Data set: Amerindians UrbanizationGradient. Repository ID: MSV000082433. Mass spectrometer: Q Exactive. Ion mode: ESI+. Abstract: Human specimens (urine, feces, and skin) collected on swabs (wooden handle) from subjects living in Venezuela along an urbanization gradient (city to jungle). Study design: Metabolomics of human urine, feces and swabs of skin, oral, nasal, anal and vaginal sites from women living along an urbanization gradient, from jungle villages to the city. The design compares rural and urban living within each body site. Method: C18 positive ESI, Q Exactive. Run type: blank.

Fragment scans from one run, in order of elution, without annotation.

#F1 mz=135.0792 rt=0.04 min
mass/charge: 93.0449, 94.0527, 135.0793, 84.0321, 95.0607, 107.0856
Rel. Int.: 100, 88, 79, 11, 8, 4

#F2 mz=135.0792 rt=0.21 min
mass/charge: 93.0449, 94.0527, 135.0793, 84.0321, 95.0610, 107.0855
Rel. Int.: 100, 90, 80, 10, 5, 4

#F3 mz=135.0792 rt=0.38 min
mass/charge: 93.0449, 94.0527, 135.0793, 84.0321, 95.0611
Rel. Int.: 100, 88, 81, 11, 5

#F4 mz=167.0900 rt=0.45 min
mass/charge: 125.0824, 167.0935
Rel. Int.: 100, 13

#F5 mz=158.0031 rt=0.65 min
mass/charge: 125.0027, 128.9509, 146.9615, 106.9920, 55.9350, 97.0077, 135.9456, 153.9561, 84.0446, 56.9654, 125.9612, 111.9685, 88.9685, 90.9479, 129.9791, 107.9506, 72.9375, 95.0856
Rel. Int.: 100, 40, 33, 33, 30, 28, 18, 17, 15, 13, 11, 10, 8, 7, 6, 6, 5, 5

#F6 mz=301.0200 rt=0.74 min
mass/charge: 221.0593, 186.0899, 89.0598, 185.0823, 237.9081, 204.0328, 222.0618, 133.0863
Rel. Int.: 100, 22, 12, 8, 8, 7, 5, 5

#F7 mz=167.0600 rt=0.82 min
mass/charge: 84.9599, 102.9704, 120.9809, 143.9970
Rel. Int.: 100, 25, 14, 8

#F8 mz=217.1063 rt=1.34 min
mass/charge: 217.1055, 194.9436, 176.9720, 173.0807, 155.0703, 111.0440, 194.9821, 146.9616, 128.9511, 177.0077, 199.0957, 89.0596, 193.9471, 83.0492, 171.1488, 101.0599, 199.9969, 163.1477
Rel. Int.: 100, 64, 41, 36, 30, 20, 17, 7, 5, 5, 5, 5, 4, 3, 3, 3, 3, 3

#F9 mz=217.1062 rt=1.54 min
mass/charge: 217.1055, 194.9437, 173.0811, 155.0707, 176.9723, 111.0444, 194.9829, 146.9614, 128.9507, 149.0115, 129.0548, 212.9542, 89.0599, 193.9468, 199.9970, 193.0038, 195.0001, 83.0494
Rel. Int.: 100, 32, 31, 26, 21, 16, 13, 9, 8, 5, 5, 4, 4, 3, 3, 3, 3, 2

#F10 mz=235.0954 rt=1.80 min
mass/charge: 235.0940, 170.9578, 217.1071, 152.9474, 179.1068, 211.9403, 193.9305, 212.9156, 113.9640, 101.0603, 212.8966, 57.0703, 188.9251, 173.0812, 153.9495, 111.0439, 189.8806, 177.8683
Rel. Int.: 100, 60, 41, 39, 34, 33, 25, 12, 11, 11, 11, 10, 10, 8, 8, 8, 8, 7

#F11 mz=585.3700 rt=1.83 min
mass/charge: 184.1703, 585.3749, 84.0812, 202.1081, 284.1854, 123.1169, 285.1829, 166.1591, 561.7631, 145.0496, 202.1251, 265.7174
Rel. Int.: 100, 67, 58, 56, 56, 26, 11, 9, 8, 7, 7, 6

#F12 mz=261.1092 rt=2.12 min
mass/charge: 261.1093, 90.9768, 237.9090, 172.9535, 219.1002, 195.9701, 84.9601, 255.9169, 55.9057, 54.0154
Rel. Int.: 100, 39, 14, 9, 6, 4, 4, 4, 2, 2

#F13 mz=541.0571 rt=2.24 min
mass/charge: 156.0117, 271.0320, 108.0446, 92.0496
Rel. Int.: 100, 69, 13, 5

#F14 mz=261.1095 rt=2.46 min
mass/charge: 261.1096, 219.0997, 90.9768, 220.1021, 237.9085, 172.9535, 120.0577, 242.2121, 161.0969
Rel. Int.: 100, 26, 12, 9, 4, 4, 2, 2, 1

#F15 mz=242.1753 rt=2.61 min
mass/charge: 177.9801, 159.9694, 131.9744, 149.9852, 115.9793, 200.9962, 160.9643, 133.9910, 178.9753, 242.1741, 177.9563, 68.0169
Rel. Int.: 100, 77, 56, 21, 19, 8, 6, 5, 5, 5, 4, 4

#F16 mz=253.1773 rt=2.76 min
mass/charge: 253.1776, 83.0219, 82.0267, 212.9457, 213.1107, 84.9599, 184.0778, 84.9501, 95.0858, 158.9396, 247.2815, 51.0105
Rel. Int.: 100, 12, 11, 8, 8, 8, 6, 5, 5, 5, 5, 4

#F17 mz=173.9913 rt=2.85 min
mass/charge: 150.0145, 122.0194, 150.9755, 132.0036, 99.0033, 151.0177, 84.9600, 148.9774
Rel. Int.: 100, 59, 46, 19, 11, 6, 6, 5

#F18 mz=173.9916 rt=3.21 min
mass/charge: 150.0145, 122.0194, 150.9756, 132.0040, 99.0035, 84.9600, 151.0185
Rel. Int.: 100, 56, 43, 19, 12, 8, 7

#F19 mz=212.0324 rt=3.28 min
mass/charge: 88.9528, 147.9896, 84.9600, 106.9632, 129.9794, 195.1228, 143.9968, 89.0599, 82.0268, 124.9736, 166.0002, 125.9707, 91.0545, 127.9694, 133.0867, 151.1116
Rel. Int.: 100, 39, 25, 24, 18, 16, 13, 12, 11, 10, 6, 5, 4, 4, 4, 4

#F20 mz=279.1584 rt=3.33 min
mass/charge: 149.0237, 279.1571, 90.9768, 80.9482, 57.0705, 84.9599, 256.9090, 209.7869, 91.0814, 68.0498, 70.0449
Rel. Int.: 100, 32, 20, 9, 7, 7, 6, 5, 5, 5, 5

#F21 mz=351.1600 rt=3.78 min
mass/charge: 351.1565, 90.9768, 251.2504, 80.9406
Rel. Int.: 100, 19, 4, 4

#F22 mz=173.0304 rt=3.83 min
mass/charge: 150.0145, 122.0194, 148.9775, 132.0038, 150.9755, 99.0035, 173.0305
Rel. Int.: 100, 52, 25, 18, 15, 9, 4

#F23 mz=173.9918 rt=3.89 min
mass/charge: 150.0145, 122.0194, 150.9755, 132.0039, 99.0036, 151.0179, 84.9599
Rel. Int.: 100, 56, 53, 19, 9, 9, 7

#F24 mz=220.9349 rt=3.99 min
mass/charge: 90.9769, 198.0188, 177.0486, 198.0018, 116.0022, 139.9635, 157.9743, 174.9845, 97.9912, 111.9685, 157.0296, 176.9412, 133.1017, 154.0292, 125.1642, 62.9593
Rel. Int.: 100, 85, 12, 12, 10, 9, 9, 8, 8, 8, 7, 6, 6, 6, 6, 5

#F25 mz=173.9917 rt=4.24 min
mass/charge: 150.0145, 122.0194, 150.9756, 132.0038, 99.0035, 151.0180, 84.9598, 173.9916, 149.9408, 141.0697
Rel. Int.: 100, 68, 64, 20, 10, 8, 8, 6, 6, 5

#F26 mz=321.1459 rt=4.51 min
mass/charge: 321.1473, 84.9600, 212.9052, 230.9154, 256.8934, 269.2238, 81.0702, 139.0230, 113.9840
Rel. Int.: 100, 26, 12, 11, 8, 8, 7, 6, 6

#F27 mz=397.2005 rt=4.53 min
mass/charge: 397.1996, 379.3131, 90.9769, 313.7573, 185.2165, 251.2318, 257.2124, 302.9087, 344.2753, 109.1019, 53.0220
Rel. Int.: 100, 15, 2, 2, 2, 2, 2, 2, 2, 2, 1

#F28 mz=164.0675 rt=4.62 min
mass/charge: 100.0245, 139.9821, 140.0303, 118.0352, 105.0337, 142.0260, 116.9666, 123.9551, 140.9826, 113.9638, 80.9451, 141.9789, 117.0698, 123.0447, 133.0652, 101.0980, 79.0499
Rel. Int.: 100, 71, 53, 48, 41, 40, 26, 11, 11, 10, 10, 9, 9, 8, 8, 6, 5

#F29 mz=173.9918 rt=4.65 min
mass/charge: 150.9756, 150.0145, 122.0195, 132.0040, 99.0035, 173.9916, 84.9600, 151.0179, 149.9810, 149.9413
Rel. Int.: 100, 92, 52, 20, 12, 10, 7, 7, 5, 4

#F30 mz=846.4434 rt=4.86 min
mass/charge: 119.0857, 135.0806, 415.2122, 281.1383, 107.0857
Rel. Int.: 100, 30, 14, 5, 4
